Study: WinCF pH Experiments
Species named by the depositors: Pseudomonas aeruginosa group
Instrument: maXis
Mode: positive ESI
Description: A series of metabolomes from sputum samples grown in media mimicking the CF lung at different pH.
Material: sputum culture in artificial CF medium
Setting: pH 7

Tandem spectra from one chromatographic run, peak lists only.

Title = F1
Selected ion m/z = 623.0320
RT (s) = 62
#质荷比,相对强度
103.0159,0.132
309.9508,0.088
319.0561,0.106
331.9554,0.121
336.0168,0.102
348.0264,0.115
351.9684,0.109
370.9534,0.115
401.3889,0.132
413.9750,0.111
415.9835,0.102
449.2686,0.104
455.9884,0.098
461.1347,0.127
475.9962,0.113
477.9909,0.119
478.9890,0.119
539.0630,0.100
540.0090,0.411
540.0881,0.090
540.9944,0.125
543.1784,0.169
558.0308,0.096
574.7471,0.115
590.5953,0.096
611.9188,0.132
620.2670,0.134
623.0373,1.000

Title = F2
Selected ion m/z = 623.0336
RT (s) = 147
#质荷比,相对强度
129.0998,0.464
145.0462,0.392
150.0076,0.456
186.0766,0.352
187.1165,0.544
286.1429,0.408
303.1262,0.456
318.8361,0.432
326.9046,0.400
332.1367,0.480
339.1615,0.456
341.1890,1.000
351.9535,0.424
362.0829,0.344
391.2271,0.560
395.9634,0.480
396.1929,0.416
434.3655,0.424
455.9886,0.352
475.9887,0.544
477.9980,0.488
480.9749,0.336
491.8074,0.512
492.1778,0.344
540.0079,0.336
540.1021,0.376
582.9971,0.408
623.0300,0.968

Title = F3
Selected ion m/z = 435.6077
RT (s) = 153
#质荷比,相对强度
99.0561,0.200
112.0503,0.708
116.0731,0.178
130.0478,0.188
135.0304,0.225
136.0620,0.525
137.0023,0.200
137.0661,0.294
152.0554,1.000
169.0938,0.188
173.0927,0.149
175.0359,0.168
190.0126,0.166
213.1250,0.146
216.0890,0.371
217.0869,0.252
217.1250,0.144
225.0942,0.176
227.0990,0.151
250.0175,0.168
286.0017,0.161
308.1303,0.151
325.1495,0.168
332.1258,0.149
336.9285,0.183
390.1114,0.144
394.0947,0.163
433.3718,0.186

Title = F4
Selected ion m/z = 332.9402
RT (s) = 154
#质荷比,相对强度
116.0005,0.143
119.0821,0.148
122.0702,0.157
129.1006,1.000
130.1118,0.155
132.0822,0.165
141.1121,0.179
142.0787,0.143
143.1183,0.160
149.0631,0.208
152.0791,0.179
167.0451,0.148
171.1152,0.313
178.0972,0.165
186.1205,0.191
187.1219,0.150
188.0557,0.155
196.9662,0.284
197.0974,0.239
200.1425,0.136
209.0528,0.177
225.1453,0.181
232.1442,0.141
248.1070,0.172
250.9361,0.146
254.1305,0.146
272.1717,0.167
322.6987,0.200

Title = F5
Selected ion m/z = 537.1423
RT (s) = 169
#质荷比,相对强度
110.0735,0.139
117.0650,0.137
130.1024,0.137
136.0595,0.211
141.0997,0.233
155.0813,0.211
166.1346,0.144
171.0766,0.130
177.0194,0.271
205.0155,0.648
223.0280,1.000
223.0674,0.211
226.1238,0.130
229.1198,0.152
237.0922,0.144
241.0380,0.621
242.0456,0.164
259.0463,0.157
325.0889,0.128
371.0811,0.563
371.1281,0.130
372.0886,0.211
373.9885,0.130
380.8314,0.161
386.1370,0.132
391.0232,0.130
402.2342,0.137
417.1688,0.146

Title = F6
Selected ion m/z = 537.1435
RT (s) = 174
#质荷比,相对强度
115.9512,0.020
205.0169,0.609
205.0634,0.030
206.0206,0.110
223.0275,0.956
224.0302,0.120
241.0377,1.000
242.0402,0.160
243.0385,0.041
259.0488,0.201
371.0792,0.597
372.0814,0.136
373.0841,0.023
389.0905,0.190
390.0927,0.045
391.0891,0.021
391.1227,0.023
392.1287,0.030

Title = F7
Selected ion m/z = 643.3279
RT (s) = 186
#质荷比,相对强度
127.0415,0.082
145.0989,0.081
171.0759,0.121
183.1461,0.117
203.9626,0.100
211.1417,0.077
229.1532,1.000
229.2032,0.089
230.1616,0.108
245.0748,0.159
261.2452,0.081
271.0840,0.098
286.1446,0.220
286.1865,0.084
302.0951,0.197
302.1632,0.094
339.1468,0.081
342.1383,0.092
352.1481,0.081
383.1913,0.167
387.1852,0.118
408.1394,0.078
415.1748,0.230
457.2202,0.080
481.0969,0.129
485.2821,0.097
638.9656,0.085
643.3284,0.105

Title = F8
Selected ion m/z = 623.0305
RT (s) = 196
#质荷比,相对强度
111.0510,0.250
133.1028,0.246
171.0714,0.281
200.1365,0.246
204.0900,0.259
214.1501,0.268
221.1085,0.250
227.1194,0.285
228.1434,0.320
240.1250,0.246
244.1646,0.241
270.9787,0.241
276.0149,0.259
306.7667,0.237
318.1755,0.259
326.1674,0.281
340.8431,0.246
349.9753,0.268
411.1721,0.355
445.2823,0.386
470.0939,0.338
471.1245,0.272
477.9814,0.254
496.0207,0.250
540.0099,0.768
552.3842,0.250
602.2154,0.263
623.0292,1.000

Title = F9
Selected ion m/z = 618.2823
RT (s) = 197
#质荷比,相对强度
115.0836,0.550
121.0815,0.650
130.0611,0.560
136.0660,0.540
171.0727,0.490
184.0912,0.530
187.0744,0.560
189.0844,0.570
192.9912,0.760
215.1315,0.590
236.0946,0.620
248.9714,0.520
281.1207,0.620
288.1700,0.530
293.0938,0.620
299.1379,0.940
317.1764,0.500
382.1461,0.650
387.2261,0.590
391.2066,0.520
409.8833,0.660
418.1463,0.750
469.7061,0.520
483.0992,0.770
540.0092,1.000
554.1328,0.660
558.0328,0.500
589.2808,0.600

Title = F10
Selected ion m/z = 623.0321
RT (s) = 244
#质荷比,相对强度
115.0880,0.147
129.1380,0.117
131.0993,0.144
182.9953,0.142
186.0926,0.147
212.9158,0.135
267.1121,0.130
319.3612,0.135
322.8984,0.117
351.1853,0.135
416.0601,0.142
443.0080,0.135
478.9820,0.127
481.0789,0.135
501.9980,0.159
504.0800,0.149
525.9758,0.125
536.8935,0.139
536.9830,0.132
540.0070,0.457
541.0189,0.159
555.9130,0.132
558.0103,0.132
607.9515,0.323
608.9764,0.161
609.9547,0.135
620.5832,0.147
623.0316,1.000

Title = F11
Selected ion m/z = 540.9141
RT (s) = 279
#质荷比,相对强度
119.0863,0.057
124.0878,0.059
153.0007,0.163
156.1754,0.049
164.0653,0.054
169.9943,0.053
184.0671,0.048
200.9545,0.186
202.9532,0.065
210.0672,0.244
211.0662,0.116
274.0287,0.107
352.9479,1.000
353.9495,0.315
354.9463,0.862
355.9508,0.190
379.0311,0.521
379.0881,0.053
380.0362,0.266
381.0301,0.621
382.0328,0.089
413.2954,0.060
435.2560,0.054
445.9289,0.049
457.9543,0.070
459.9549,0.078
538.9170,0.273
540.9128,0.585

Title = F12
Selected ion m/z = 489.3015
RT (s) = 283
#质荷比,相对强度
105.0738,0.245
119.0864,0.215
133.0847,0.279
157.1010,0.270
162.0905,0.232
176.9873,0.249
189.0519,0.219
208.0795,0.258
215.1464,0.227
240.1315,0.253
267.2032,0.210
314.7883,0.206
315.1552,0.210
344.1545,0.236
349.9647,0.223
352.9347,0.240
353.2298,0.210
367.9997,0.240
369.0071,0.292
371.0490,0.210
381.1293,0.275
413.2575,0.549
414.2840,0.283
453.2545,0.210
470.2886,0.369
471.2879,0.369
486.7682,0.215
489.3049,1.000

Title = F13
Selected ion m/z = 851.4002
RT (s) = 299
#质荷比,相对强度
104.1104,0.150
117.0757,0.079
162.0503,0.086
173.0849,0.075
184.0783,0.081
251.1253,0.108
292.9145,0.077
333.1303,0.088
336.3270,0.139
366.1380,0.088
394.9320,0.110
423.1664,0.099
437.1949,1.000
437.2790,0.073
438.2024,0.203
438.2614,0.108
438.3521,0.093
439.1474,0.075
439.2015,0.093
461.1437,0.081
464.8906,0.092
503.1756,0.081
519.1881,0.082
538.1686,0.114
560.2202,0.075
594.1809,0.084
712.9399,0.077
791.2661,0.077

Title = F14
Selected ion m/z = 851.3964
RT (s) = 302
#质荷比,相对强度
122.0593,0.117
262.8897,0.061
293.2069,0.066
411.9796,0.068
416.6772,0.063
422.8308,0.055
432.8589,0.117
437.1964,1.000
438.1983,0.475
439.2220,0.069
447.2612,0.086
453.1533,0.083
459.8893,0.068
477.8848,0.066
491.1509,0.055
516.3291,0.089
587.1177,0.054
603.1832,0.055
615.0553,0.057
616.2094,0.057
656.0671,0.101
685.1076,0.121
687.1539,0.058
710.8286,0.055
721.3126,0.077
751.0283,0.055
791.0977,0.054
808.0070,0.091

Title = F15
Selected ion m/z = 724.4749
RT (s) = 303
#质荷比,相对强度
267.1613,0.098
269.9955,0.145
279.1951,0.182
303.9748,0.135
308.7658,0.150
309.1292,0.100
309.2864,0.143
379.0642,0.119
392.9986,0.131
411.0443,0.098
413.0739,0.110
424.2096,0.119
425.9883,0.100
437.1941,1.000
438.1994,0.215
439.9140,0.117
448.8055,0.105
453.1704,0.135
454.1866,0.091
458.9394,0.129
488.2171,0.119
489.2102,0.107
502.9525,0.096
539.4558,0.107
547.1563,0.098
604.9177,0.115
704.4254,0.140
721.4838,0.103

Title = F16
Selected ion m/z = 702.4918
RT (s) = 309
#质荷比,相对强度
83.0281,0.053
140.0576,0.047
163.1500,0.046
164.9245,0.047
184.0720,0.335
185.0744,0.057
237.9616,0.055
267.0602,0.044
288.2894,1.000
289.2915,0.178
290.2948,0.077
291.2526,0.054
291.7719,0.050
373.0924,0.051
388.2051,0.048
409.1743,0.052
415.2172,0.044
437.2740,0.049
452.0574,0.052
452.9623,0.048
496.1984,0.048
501.2012,0.049
539.1871,0.045
556.0067,0.060
561.9612,0.046
581.2894,0.057
611.0974,0.047
688.8788,0.050

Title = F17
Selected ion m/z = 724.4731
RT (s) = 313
#质荷比,相对强度
119.0842,0.085
135.0026,0.091
263.0442,0.096
295.9975,0.074
309.2021,0.078
349.0245,0.086
359.2174,0.088
367.1155,0.073
380.8461,0.078
388.2170,0.098
409.1759,0.081
437.1941,1.000
437.2649,0.096
438.1962,0.420
440.1469,0.083
443.1003,0.085
460.8186,0.073
461.0533,0.083
475.0726,0.091
496.9826,0.080
511.9341,0.078
551.1290,0.071
593.2451,0.129
609.2710,0.073
619.0741,0.098
625.0681,0.095
648.2845,0.073
675.0247,0.080

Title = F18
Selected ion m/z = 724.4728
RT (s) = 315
#质荷比,相对强度
117.0583,0.109
135.0757,0.128
161.9944,0.137
164.9170,0.143
188.0775,0.115
197.0779,0.133
217.1483,0.137
279.0521,0.122
289.1602,0.122
295.0033,0.139
307.1992,0.117
311.2224,0.104
330.9711,0.122
339.2420,0.120
342.9683,0.130
351.2452,0.128
391.2192,0.122
423.1618,0.102
423.2068,0.102
433.2269,0.107
437.1951,1.000
438.1989,0.609
439.1891,0.104
453.1701,0.143
486.8956,0.107
489.0164,0.120
521.1687,0.109
715.8932,0.104

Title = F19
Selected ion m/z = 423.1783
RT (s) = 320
#质荷比,相对强度
101.0641,0.121
121.0269,0.083
123.0758,0.103
135.0016,0.094
135.1215,0.110
142.9373,1.000
143.9421,0.090
146.0748,0.072
151.0096,0.076
160.9491,0.085
175.1540,0.063
178.1526,0.099
203.0153,0.080
220.1697,0.074
222.9509,0.159
238.1118,0.067
254.2497,0.069
270.0831,0.116
289.0043,0.072
327.1592,0.109
329.0099,0.074
335.1534,0.125
339.3477,0.128
341.1967,0.052
342.2430,0.105
345.8193,0.060
363.2407,0.076
384.1892,0.089

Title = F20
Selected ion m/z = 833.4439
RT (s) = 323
#质荷比,相对强度
103.1268,0.098
136.0731,0.101
147.1122,0.117
165.1339,0.099
184.0740,0.275
288.2918,0.099
297.1201,0.099
297.9670,0.119
300.9942,0.117
314.8128,0.086
376.0508,0.096
386.6791,0.113
401.0142,0.090
418.2036,0.088
419.2331,0.201
423.1777,0.140
428.8971,0.090
437.1927,1.000
438.1950,0.233
439.2159,0.130
441.2108,0.090
455.1182,0.092
461.1555,0.090
551.1238,0.088
559.2925,0.090
592.5576,0.107
638.1562,0.086
744.0707,0.113

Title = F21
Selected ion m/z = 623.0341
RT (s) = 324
#质荷比,相对强度
173.1343,0.332
184.0699,0.315
209.1101,0.287
244.2768,0.377
282.2779,0.528
283.2816,0.365
285.2388,0.275
288.2885,0.320
304.2516,0.287
310.2646,0.371
328.0301,0.394
331.9987,0.292
345.0068,0.303
356.2885,0.332
389.1967,0.292
393.1754,0.309
437.1890,0.820
438.1992,0.281
453.1697,0.405
477.9896,0.326
493.7529,0.298
505.2233,0.326
540.0059,0.691
543.0112,0.394
558.0206,0.399
588.2012,0.292
621.0588,0.354
623.0323,1.000

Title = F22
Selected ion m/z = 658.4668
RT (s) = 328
#质荷比,相对强度
120.0515,0.049
174.1480,0.045
228.1485,0.047
232.0956,0.046
236.9203,0.047
244.2634,1.000
245.2663,0.241
246.2658,0.045
250.1431,0.048
251.1816,0.047
259.1993,0.055
310.2762,0.049
310.8927,0.051
317.3221,0.048
323.2916,0.058
331.0215,0.062
436.1858,0.049
437.1914,0.131
438.1997,0.051
447.1599,0.052
458.2108,0.047
467.2072,0.045
489.1656,0.044
495.1276,0.044
497.9802,0.049
509.2751,0.074
575.1042,0.049
655.3845,0.061

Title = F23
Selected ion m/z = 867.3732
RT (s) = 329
#质荷比,相对强度
208.0308,0.062
234.0439,0.078
280.2253,0.075
286.8627,0.103
339.9341,0.071
339.9818,0.090
347.3776,0.078
371.1715,0.064
395.2751,0.077
397.1110,0.077
409.1800,0.080
437.1861,0.084
438.1827,0.111
441.2987,0.061
445.1530,0.064
452.0280,0.130
453.1692,1.000
454.1661,0.301
455.2499,0.114
456.1920,0.064
456.9480,0.077
458.2619,0.066
485.0768,0.069
535.1838,0.087
552.1981,0.069
576.9744,0.065
647.0553,0.065
682.7729,0.062

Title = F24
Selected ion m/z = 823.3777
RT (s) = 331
#质荷比,相对强度
119.0856,0.058
161.0164,0.056
175.0828,0.058
184.0723,0.057
198.8534,0.051
247.7997,0.061
270.0534,0.051
281.1381,0.062
288.2896,0.065
297.1574,0.055
298.0868,0.055
339.1826,0.055
395.2191,0.055
405.0882,0.055
409.1772,0.128
415.2107,0.103
437.1938,1.000
437.2809,0.060
437.3565,0.062
438.1977,0.393
439.2060,0.154
440.2049,0.055
452.9279,0.071
472.1302,0.062
473.0636,0.061
510.9622,0.054
532.3768,0.066
723.4049,0.063

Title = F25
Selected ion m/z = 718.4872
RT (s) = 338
#质荷比,相对强度
129.1402,0.125
170.9882,0.080
185.0742,0.089
265.2342,0.076
287.1534,0.086
289.1562,0.093
300.9077,0.080
302.2678,0.098
304.2852,1.000
305.2912,0.140
321.2001,0.080
328.1917,0.087
340.3516,0.077
343.1333,0.092
349.9977,0.101
358.1365,0.089
412.8951,0.102
437.1930,0.534
438.1872,0.114
468.2383,0.074
502.9422,0.102
513.1282,0.073
520.2333,0.074
571.1870,0.111
577.5107,0.153
579.5165,0.086
645.1950,0.080
682.3253,0.089

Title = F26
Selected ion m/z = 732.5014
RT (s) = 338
#质荷比,相对强度
119.0859,0.144
163.0712,0.142
164.0295,0.160
173.0949,0.144
184.0756,0.998
215.2479,0.128
276.1272,0.124
282.2776,0.137
284.8827,0.133
295.1188,0.142
300.2851,0.189
316.1930,0.148
316.3206,0.777
317.3230,0.414
318.3003,1.000
319.3004,0.355
321.2036,0.245
321.2484,0.162
321.2746,0.272
321.3097,0.180
357.1591,0.124
415.2091,0.189
416.8589,0.133
424.0733,0.142
437.1946,0.746
453.1740,0.267
480.9521,0.124
518.1046,0.142

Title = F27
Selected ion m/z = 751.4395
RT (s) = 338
#质荷比,相对强度
120.0949,0.089
153.0880,0.101
181.0963,0.103
184.0696,0.101
271.1686,0.091
286.2768,0.113
287.2597,0.101
323.9920,0.105
335.0731,0.109
335.2143,0.119
335.2696,0.136
337.2351,0.417
339.1461,0.130
353.2741,0.093
371.1786,0.103
414.1401,0.105
415.2249,0.101
423.1773,0.107
437.1928,1.000
438.1951,0.312
439.2061,0.170
530.9561,0.105
544.9207,0.125
576.1335,0.109
634.1848,0.115
659.2925,0.093
731.6512,0.097
739.2953,0.095

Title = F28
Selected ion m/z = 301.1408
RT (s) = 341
#质荷比,相对强度
86.0619,0.084
88.0781,0.066
104.0717,0.073
105.0046,0.083
118.0873,0.069
119.0474,0.071
122.0778,0.076
124.0880,0.122
133.0664,0.066
136.9331,0.106
143.0636,0.073
157.1060,0.075
179.1492,0.062
182.0877,0.073
185.0556,0.069
189.1258,0.061
193.1545,0.069
203.1826,0.066
214.1388,0.077
224.2352,0.109
241.2140,0.076
249.1569,0.079
250.0740,0.084
256.2630,1.000
256.3112,0.062
264.2675,0.075
271.1200,0.069
282.2923,0.066

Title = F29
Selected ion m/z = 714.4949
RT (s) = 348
#质荷比,相对强度
135.0827,0.116
147.0594,0.114
191.1047,0.108
227.7945,0.136
238.2534,0.112
252.2665,0.103
258.1158,0.154
264.2645,0.112
282.2793,1.000
283.2838,0.446
300.2917,0.162
301.1375,0.112
302.1778,0.112
302.3051,0.166
316.3228,0.182
319.2871,0.099
321.1937,0.101
346.2452,0.108
408.1717,0.108
437.1973,0.842
437.2368,0.207
438.1942,0.189
441.1989,0.118
509.8903,0.110
529.2092,0.124
558.2173,0.105
577.5043,0.116
582.2535,0.126

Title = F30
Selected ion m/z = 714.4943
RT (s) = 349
#质荷比,相对强度
104.1072,0.120
117.0606,0.120
119.0887,0.140
133.0665,0.155
159.9668,0.115
239.2547,0.144
277.2290,0.126
282.2797,1.000
283.2826,0.342
286.1766,0.131
300.2925,0.224
301.1360,0.120
301.2914,0.157
302.2928,0.262
302.3170,0.248
303.2267,0.117
316.3189,0.308
316.3521,0.131
317.3260,0.379
349.1846,0.124
355.2018,0.142
409.4258,0.124
437.1912,0.792
438.1992,0.202
522.0906,0.120
536.9747,0.142
542.2711,0.164
585.2938,0.140

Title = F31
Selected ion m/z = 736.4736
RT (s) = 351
#质荷比,相对强度
136.0756,0.054
147.1109,0.049
177.1118,0.065
184.0731,0.252
185.0856,0.048
186.0754,0.077
186.1987,0.054
217.1016,0.053
251.2481,0.051
293.1117,0.062
303.3409,0.053
316.3192,0.049
318.2971,0.119
319.2191,0.109
321.2028,0.053
321.2401,0.085
322.2365,0.067
323.2312,0.057
324.2992,0.056
351.1039,0.054
387.1255,0.064
404.0898,0.080
417.2294,0.054
421.2375,0.057
437.1084,0.069
437.1950,1.000
438.1963,0.216
453.1632,0.083

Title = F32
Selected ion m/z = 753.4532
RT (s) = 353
#质荷比,相对强度
133.0616,0.025
184.0727,0.074
224.1664,0.030
249.1817,0.026
281.2475,0.027
316.3189,0.044
318.2950,0.038
321.2286,0.025
336.2247,0.025
337.2422,0.031
338.2390,0.043
338.3066,0.046
339.1682,0.025
339.2500,0.298
339.3015,0.038
340.2523,0.114
352.9561,0.028
353.9433,0.025
361.2392,0.032
386.2334,0.025
437.0076,0.034
437.1932,1.000
438.1959,0.224
438.2498,0.041
439.1990,0.037
453.4232,0.025
454.1642,0.027
590.2561,0.026

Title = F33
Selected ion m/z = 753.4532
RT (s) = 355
#质荷比,相对强度
104.1081,0.091
120.0906,0.076
165.0317,0.078
203.0521,0.076
237.1834,0.079
243.1502,0.082
312.3382,0.076
313.2698,0.074
313.2945,0.072
316.3223,0.108
317.3325,0.100
318.3095,0.083
335.1389,0.066
335.2233,0.094
337.2365,0.266
337.2862,0.087
338.2340,0.067
338.3038,0.162
338.9707,0.075
339.2523,0.348
339.3004,0.090
340.2828,0.065
351.9306,0.074
427.2397,0.070
436.9372,0.065
437.1939,1.000
437.2419,0.126
438.1977,0.191

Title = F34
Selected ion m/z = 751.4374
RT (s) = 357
#质荷比,相对强度
104.1083,0.124
109.0245,0.099
184.0712,0.393
314.2669,0.108
318.2986,0.119
319.3094,0.106
335.2153,0.111
337.2360,0.481
337.2697,0.166
337.3009,0.091
338.2369,0.242
338.3004,0.156
338.3337,0.114
339.3052,0.143
340.2718,0.121
341.2919,0.096
352.9463,0.097
390.2450,0.101
402.3176,0.106
427.6638,0.108
435.1797,0.101
437.1925,1.000
438.2005,0.193
478.2978,0.091
566.3340,0.103
584.9476,0.089
620.7725,0.091
672.1829,0.091

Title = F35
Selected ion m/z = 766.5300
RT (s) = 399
#质荷比,相对强度
110.9065,0.115
121.0378,0.096
127.1456,0.115
133.0868,0.485
175.0977,0.182
177.1120,0.559
184.0738,1.000
185.0782,0.223
189.0900,0.096
201.1136,0.093
204.0837,0.107
227.1315,0.111
239.1527,0.161
246.1505,0.109
247.2051,0.276
253.1470,0.218
278.3083,0.103
291.2311,0.700
335.2540,0.201
339.1810,0.096
341.2985,0.101
344.1873,0.098
350.7382,0.107
357.2644,0.133
371.1481,0.093
419.1918,0.145
529.3682,0.107
749.5073,0.193

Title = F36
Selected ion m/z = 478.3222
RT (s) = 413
#质荷比,相对强度
133.0870,0.094
138.0910,0.110
145.1084,0.107
147.9646,0.087
167.0939,0.094
175.1516,0.071
177.1117,0.076
179.1438,0.096
188.0666,0.071
222.1565,0.071
225.0754,0.086
237.0367,0.076
242.1905,0.074
252.1498,0.081
265.1796,0.074
267.2098,0.080
270.2778,0.080
283.8843,0.103
288.2819,0.074
332.3031,0.070
341.3002,0.121
364.1775,0.073
378.3521,0.077
379.2845,0.074
427.3428,0.098
435.2740,0.093
451.2973,0.120
478.3190,1.000

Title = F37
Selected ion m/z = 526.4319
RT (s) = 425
#质荷比,相对强度
77.0104,0.071
104.1102,0.078
114.0987,0.072
121.0184,0.066
133.0861,1.000
134.1072,0.155
140.0660,0.077
162.0502,0.076
163.0741,0.073
165.0243,0.070
177.1116,0.342
178.1211,0.099
184.0714,0.342
195.1266,0.076
216.0484,0.076
220.9346,0.068
227.2040,0.078
258.0998,0.071
258.2787,0.067
265.1603,0.079
283.1703,0.119
286.0925,0.075
303.1573,0.077
327.2049,0.152
328.2141,0.072
340.2878,0.083
456.3027,0.067
478.3324,0.066

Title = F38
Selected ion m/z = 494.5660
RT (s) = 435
#质荷比,相对强度
133.0846,0.150
140.0634,0.139
141.1040,0.139
147.0833,0.134
163.1424,0.121
176.0655,0.137
184.0717,0.257
198.1507,0.137
223.1203,0.134
226.2578,0.155
227.2575,0.153
231.0761,0.144
243.2495,0.130
270.2793,0.141
270.3108,0.374
279.2279,0.134
283.1913,0.171
285.3093,0.159
306.2799,0.123
306.9517,0.132
307.1078,0.171
321.2432,0.146
355.2125,0.125
363.1759,0.205
373.1769,0.189
390.0284,0.166
479.3323,0.137
494.5670,1.000

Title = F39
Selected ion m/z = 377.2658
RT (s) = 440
#质荷比,相对强度
73.9195,0.648
107.0902,0.769
109.0761,0.561
139.0383,0.472
139.1142,0.780
140.1492,0.571
147.0855,0.637
149.0204,0.461
167.1398,0.505
175.1091,0.626
182.0874,0.461
184.0715,0.549
188.1098,0.561
204.1268,0.604
252.1872,0.505
257.0623,0.583
264.2670,0.637
275.1536,0.539
277.1355,0.483
279.1943,0.494
294.1531,0.505
304.2894,0.604
313.1640,0.593
313.2062,0.703
360.3593,0.561
362.1577,1.000
375.2606,0.483
375.3607,0.483

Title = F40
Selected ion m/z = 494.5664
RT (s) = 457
#质荷比,相对强度
98.9847,0.065
99.0500,0.061
117.0904,0.069
125.1329,0.067
133.0891,0.074
137.0773,0.062
139.0244,0.055
141.0709,0.056
173.1290,0.057
177.1138,0.062
184.0769,0.073
205.2560,0.075
212.2462,0.070
215.1112,0.064
223.1647,0.070
226.2576,0.070
249.1127,0.074
258.2750,0.061
298.3102,0.055
322.2520,0.071
339.7396,0.056
342.2944,0.053
386.0655,0.078
438.3510,0.082
468.6730,0.066
480.3422,0.067
485.2690,0.076
494.5657,1.000

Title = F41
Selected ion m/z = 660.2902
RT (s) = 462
#质荷比,相对强度
119.0872,0.260
137.0927,0.149
138.0626,0.161
149.0645,0.128
184.0699,0.139
215.1810,0.114
242.0478,0.158
255.1536,0.158
263.1340,0.154
264.2669,0.300
265.2707,0.144
267.1185,0.302
277.1024,0.144
303.0216,0.123
325.2669,0.158
326.8246,0.137
333.0965,0.151
381.2994,0.161
392.1546,0.118
404.1645,0.151
411.2244,0.132
474.3312,0.116
520.5258,0.118
528.1976,0.114
528.3027,0.123
583.2527,0.130
647.2564,0.170
660.2935,1.000

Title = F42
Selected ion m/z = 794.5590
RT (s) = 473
#质荷比,相对强度
119.0844,0.131
157.0936,0.117
167.9996,0.137
184.0755,1.000
185.0753,0.260
186.0821,0.199
320.2610,0.115
389.3108,0.131
422.2301,0.133
423.8737,0.123
439.3137,0.115
475.6842,0.123
495.4085,0.330
496.4020,0.171
499.3389,0.131
535.4353,0.274
535.4725,0.243
536.4413,0.153
606.5486,0.161
615.5829,0.125
617.5189,0.272
635.5356,0.153
636.4058,0.117
636.5244,0.125
653.5403,0.203
655.5479,0.219
658.4929,0.121
736.4514,0.157

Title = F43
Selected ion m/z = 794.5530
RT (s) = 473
#质荷比,相对强度
157.1730,0.101
158.1564,0.082
162.9596,0.081
165.0903,0.077
173.1342,0.090
184.0723,1.000
184.0947,0.154
185.0780,0.223
186.0807,0.125
217.1978,0.087
229.1431,0.073
232.1953,0.090
320.2568,0.108
341.2778,0.096
388.2087,0.086
464.3177,0.082
495.3996,0.305
535.4382,0.130
600.4998,0.101
617.5124,0.171
617.6053,0.121
618.5146,0.103
635.5244,0.136
636.4126,0.122
636.5682,0.098
637.2979,0.086
653.5535,0.112
735.4685,0.087

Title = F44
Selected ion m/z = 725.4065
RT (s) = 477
#质荷比,相对强度
124.9953,0.115
129.1360,0.091
146.9847,0.119
161.1481,0.165
184.0757,1.000
185.0745,0.109
185.1071,0.163
186.0803,0.125
187.0839,0.101
203.0581,0.103
224.1074,0.097
252.2668,0.113
318.2153,0.105
333.2825,0.119
337.2693,0.151
393.0852,0.107
403.2750,0.093
410.3111,0.129
435.1738,0.093
451.3399,0.135
463.3658,0.139
536.4865,0.111
581.2534,0.183
582.2392,0.103
637.3072,0.105
659.2934,0.101
668.5441,0.095
722.6747,0.103

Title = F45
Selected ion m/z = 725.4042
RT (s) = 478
#质荷比,相对强度
101.0643,0.078
120.9681,0.064
121.1059,0.062
124.9976,0.117
125.0709,0.079
127.1155,0.090
177.1091,0.069
184.0736,1.000
184.9774,0.084
185.0751,0.072
186.0732,0.079
233.2238,0.093
263.2347,0.076
289.1907,0.075
310.3150,0.076
319.0634,0.072
337.2643,0.062
351.2491,0.075
372.2948,0.117
451.3357,0.071
461.0880,0.074
467.3924,0.064
524.3731,0.094
581.2450,0.100
640.2982,0.083
659.2870,0.122
659.7025,0.079
668.5595,0.064

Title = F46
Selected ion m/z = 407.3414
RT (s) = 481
#质荷比,相对强度
62.9191,0.034
97.0990,0.035
121.0879,0.055
122.0368,0.034
125.0002,0.035
139.0545,0.035
139.0733,0.047
147.1166,0.035
148.1237,0.033
149.1027,0.037
170.0328,0.035
180.1743,0.053
182.0841,0.041
184.0733,0.227
185.0766,0.033
207.1395,0.033
214.7610,0.035
217.1563,0.041
225.1492,0.040
247.0177,0.043
251.1588,0.037
262.1221,0.040
264.2692,0.141
265.2693,0.041
277.2179,0.037
283.9168,0.035
350.1905,0.034
407.3405,1.000

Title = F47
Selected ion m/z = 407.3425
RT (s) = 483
#质荷比,相对强度
95.0863,0.020
98.0947,0.022
111.1117,0.027
122.9742,0.022
124.1139,0.026
184.0753,0.135
184.9822,0.021
199.8750,0.022
249.1658,0.023
250.1646,0.022
265.2632,0.036
266.1769,0.020
279.1809,0.025
289.0141,0.023
291.8190,0.027
304.2928,0.025
308.3249,0.024
310.8255,0.031
316.2000,0.028
338.3155,0.026
338.8385,0.026
355.8641,0.026
368.4071,0.023
387.0930,0.024
391.7964,0.035
396.1799,0.022
405.3860,0.026
407.3411,1.000

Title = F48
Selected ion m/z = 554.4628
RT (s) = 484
#质荷比,相对强度
64.0245,0.125
111.1138,0.123
117.0911,0.220
119.0850,0.141
133.0860,1.000
139.0805,0.145
160.9431,0.134
169.1968,0.145
174.1268,0.136
177.1112,0.464
195.1246,0.134
211.2381,0.233
224.0592,0.158
225.0392,0.145
236.9658,0.123
237.1464,0.145
255.1378,0.125
286.3113,0.130
299.0623,0.141
300.2563,0.132
301.2100,0.620
322.2375,0.136
327.1949,0.163
331.2185,0.178
340.2891,0.138
354.2573,0.134
496.3704,0.127
515.9304,0.132

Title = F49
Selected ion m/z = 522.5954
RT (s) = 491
#质荷比,相对强度
97.1008,0.115
111.1163,0.185
112.0899,0.130
121.0636,0.128
140.0689,0.282
153.1318,0.119
162.1049,0.112
170.1025,0.132
184.0715,0.141
185.0925,0.130
197.1354,0.161
211.0944,0.128
227.1696,0.130
243.1988,0.128
249.1055,0.128
254.1283,0.108
259.2749,0.128
265.1135,0.141
265.2203,0.110
271.3215,0.106
278.2874,0.112
286.3084,0.189
288.9153,0.110
307.2662,0.126
366.3563,0.115
480.5231,0.123
520.5826,0.128
522.5978,1.000

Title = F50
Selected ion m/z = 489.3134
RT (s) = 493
#质荷比,相对强度
120.0862,0.112
126.1020,0.162
134.0862,0.119
136.0638,0.155
136.0795,0.126
141.1063,0.157
166.0880,0.166
173.0296,0.144
184.0751,0.117
186.1929,0.110
200.0523,0.115
208.1281,0.139
209.1560,0.106
231.1092,0.103
237.1619,0.126
251.0428,0.108
257.2538,0.121
258.0834,0.142
285.2521,0.101
328.1631,0.101
342.3055,0.110
345.2023,0.139
359.2473,0.112
406.3738,0.106
441.3651,0.128
446.4620,0.110
487.4135,0.133
489.3134,1.000

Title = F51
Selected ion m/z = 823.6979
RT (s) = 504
#质荷比,相对强度
127.0750,0.072
146.9821,0.072
184.0737,1.000
185.0770,0.149
186.0753,0.139
204.0879,0.077
225.2215,0.076
264.2680,0.067
281.3078,0.066
290.0937,0.073
313.1821,0.074
341.3429,0.080
367.1384,0.073
421.3520,0.066
423.3464,0.847
423.4361,0.070
424.3451,0.145
425.3684,0.074
431.2305,0.076
445.3165,0.070
463.3524,0.091
464.3628,0.066
468.3808,0.066
485.7161,0.066
650.4373,0.073
650.5235,0.072
683.5966,0.071
820.5486,0.068
